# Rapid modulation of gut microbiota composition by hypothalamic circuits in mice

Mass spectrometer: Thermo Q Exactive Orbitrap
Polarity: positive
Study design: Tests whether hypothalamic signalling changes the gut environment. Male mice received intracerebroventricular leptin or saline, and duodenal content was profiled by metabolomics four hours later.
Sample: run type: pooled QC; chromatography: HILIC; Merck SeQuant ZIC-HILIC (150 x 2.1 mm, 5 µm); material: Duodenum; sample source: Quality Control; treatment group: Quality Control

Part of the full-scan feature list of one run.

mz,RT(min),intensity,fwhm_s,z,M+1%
159.1240,3.71,4.5e4,161,-,-
206.1538,3.71,4.1e4,16,-,-
221.1105,3.77,1.3e6,10,-,-
125.0960,3.77,1.0e6,16,1,10
306.1113,3.77,6.2e5,20,1,10
289.2270,3.77,3.6e5,13,-,-
690.5060,3.77,3.4e5,33,1,42
194.1175,3.77,2.4e5,23,-,-
152.1069,3.77,2.4e5,16,-,-
412.3568,3.77,1.7e5,16,1,32
498.3245,3.77,1.2e5,20,-,-
144.1746,3.77,1.1e5,13,-,-
401.2387,3.77,8.5e4,26,-,-
415.2545,3.77,8.3e4,13,-,-
227.1540,3.77,6.9e4,16,-,-
369.2145,3.77,5.8e4,20,-,-
196.1331,3.77,5.5e4,36,-,-
110.0599,3.77,4.7e4,13,-,-
182.1902,3.82,1.2e6,13,-,-
446.2239,3.82,4.1e5,16,-,-
286.1755,3.82,2.1e5,20,-,-
402.1978,3.82,1.4e5,16,1,44
316.1863,3.82,1.2e5,16,-,-
463.2518,3.82,8.2e4,20,-,-
419.2246,3.82,5.4e4,13,-,-
220.1693,3.82,4.4e4,23,-,-
416.3883,3.88,5.7e5,13,1,28
83.0580,3.88,4.4e5,39,-,-
179.1541,3.88,9.0e4,20,-,-
415.2180,3.88,4.2e4,30,-,-
326.2069,3.93,2.8e5,16,-,-
349.2478,3.93,1.3e5,20,-,-
371.1921,3.93,8.3e4,16,-,-
440.2502,3.93,8.1e4,20,-,-
442.2292,3.93,8.0e4,23,-,-
392.1733,3.93,6.7e4,13,-,-
183.0764,3.93,6.2e4,13,-,-
205.1699,3.93,6.0e4,16,-,-
176.1432,3.93,5.8e4,13,-,-
517.2633,3.93,5.6e4,16,-,-
334.1755,3.93,5.5e4,13,-,-
389.1845,3.93,5.1e4,13,-,-
95.0572,3.93,4.5e4,49,-,-
86.0235,3.93,4.5e4,210,-,-
464.2820,3.99,9.6e5,53,1,27
482.2931,3.99,8.3e5,56,1,28
155.1541,3.99,1.9e5,13,-,-
83.0395,3.99,1.8e5,26,-,-
545.2927,3.99,1.8e5,16,1,29
403.1640,3.99,1.3e5,13,-,-
414.2340,3.99,1.0e5,16,-,-
372.3468,3.99,1.0e5,20,-,-
211.1076,3.99,8.2e4,13,-,-
442.2655,3.99,8.1e4,39,-,-
350.1375,3.99,7.1e4,16,-,-
335.2323,3.99,5.9e4,13,-,-
129.3309,3.99,5.9e4,43,-,-
587.3396,3.99,5.8e4,16,-,-
144.1382,3.99,5.2e4,23,-,-
218.1649,3.99,5.0e4,30,-,-
326.1706,3.99,4.1e4,20,-,-
226.1224,4.04,1.4e6,10,-,-
84.0574,4.04,6.1e5,53,-,-
196.1119,4.04,4.7e5,10,-,-
580.2427,4.04,2.4e5,20,1,38
222.1851,4.04,2.3e5,23,-,-
186.2215,4.04,2.2e5,23,-,-
220.1000,4.04,1.7e5,23,-,-
517.3619,4.04,1.2e5,16,-,-
562.3187,4.04,1.0e5,16,-,-
534.3569,4.04,6.3e4,30,-,-
384.1856,4.04,5.0e4,20,-,-
500.3419,4.04,4.7e4,16,-,-
184.1331,4.04,4.5e4,36,-,-
173.1324,4.10,5.8e5,13,-,-
122.0963,4.10,4.8e5,43,-,-
227.1387,4.10,3.3e5,20,1,10
180.1382,4.10,2.1e5,17,1,17
142.1590,4.10,1.2e5,10,-,-
165.1385,4.10,8.0e4,26,-,-
526.2639,4.10,5.5e4,17,-,-
60.0447,4.15,3.3e5,13,-,-
345.3188,4.15,2.9e5,23,-,-
191.1542,4.15,2.0e5,13,-,-
503.3157,4.15,9.6e4,33,1,27
601.3189,4.15,8.0e4,17,-,-
243.1491,4.15,7.5e4,13,-,-
126.0549,4.15,5.5e4,16,-,-
178.1226,4.15,5.3e4,56,-,-
187.1076,4.15,4.2e4,33,-,-
444.3833,4.21,8.5e5,13,1,31
162.1276,4.21,1.9e5,13,-,-
104.0528,4.21,1.4e5,13,-,-
240.1955,4.21,1.1e5,13,-,-
194.1539,4.21,9.0e4,10,-,-
387.1869,4.21,9.0e4,20,-,-
208.1696,4.21,8.8e4,13,-,-
229.1181,4.21,8.6e4,16,-,-
254.2110,4.21,7.5e4,13,-,-
329.1816,4.21,5.3e4,16,-,-
